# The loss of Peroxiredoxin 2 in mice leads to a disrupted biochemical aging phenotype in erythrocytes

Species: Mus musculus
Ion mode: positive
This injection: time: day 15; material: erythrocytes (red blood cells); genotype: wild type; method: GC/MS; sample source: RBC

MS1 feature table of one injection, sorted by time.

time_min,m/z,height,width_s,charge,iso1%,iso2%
16.68,194.3,6.3e4,3,-,-,-
16.68,197.2,6.8e4,1,-,-,-
16.68,253.2,6.6e4,1,-,-,-
16.69,327.0,1.9e5,5,-,-,-
16.69,250.6,9.6e4,2,-,-,-
16.69,329.0,6.5e4,1,-,-,-
16.69,266.0,6.3e4,1,-,-,-
16.69,84.0,6.1e4,2,-,-,-
16.70,219.2,6.3e4,1,-,-,-
16.70,269.0,5.9e4,2,-,-,-
16.70,430.2,1.0e5,3,-,-,-
16.71,354.8,1.5e5,2,-,-,-
16.71,135.1,9.3e4,3,-,-,-
16.71,284.2,7.7e4,2,-,-,-
16.71,132.0,7.1e4,2,-,-,-
16.72,55.1,6.9e4,1,-,-,-
16.72,133.2,1.4e5,1,-,-,-
16.72,77.0,7.0e4,3,-,-,-
16.72,279.3,6.8e4,6,-,-,-
16.72,189.2,5.9e4,2,-,-,-
16.73,356.1,7.2e4,2,-,-,-
16.73,146.6,1.9e5,2,-,-,-
16.73,205.2,1.5e5,3,-,-,-
16.73,429.4,1.2e5,2,-,-,-
16.73,204.1,6.2e4,1,-,-,-
16.73,401.1,6.9e4,8,-,-,-
16.74,146.2,8.3e4,1,-,-,-
16.74,95.2,7.2e4,3,-,-,-
16.75,205.8,1.8e5,5,-,-,-
16.75,210.1,9.1e4,1,-,-,-
16.75,268.1,8.6e4,2,-,-,-
16.75,339.2,6.3e4,4,-,-,-
16.75,344.2,6.1e4,3,1,34,-
16.76,264.3,7.8e4,1,-,-,-
16.76,194.2,6.0e4,5,-,-,-
16.76,96.8,8.1e4,3,-,-,-
16.77,66.3,6.7e4,2,-,-,-
16.78,280.7,2.5e5,2,-,-,-
16.78,206.1,2.5e5,2,-,-,-
16.78,295.0,7.9e4,1,-,-,-
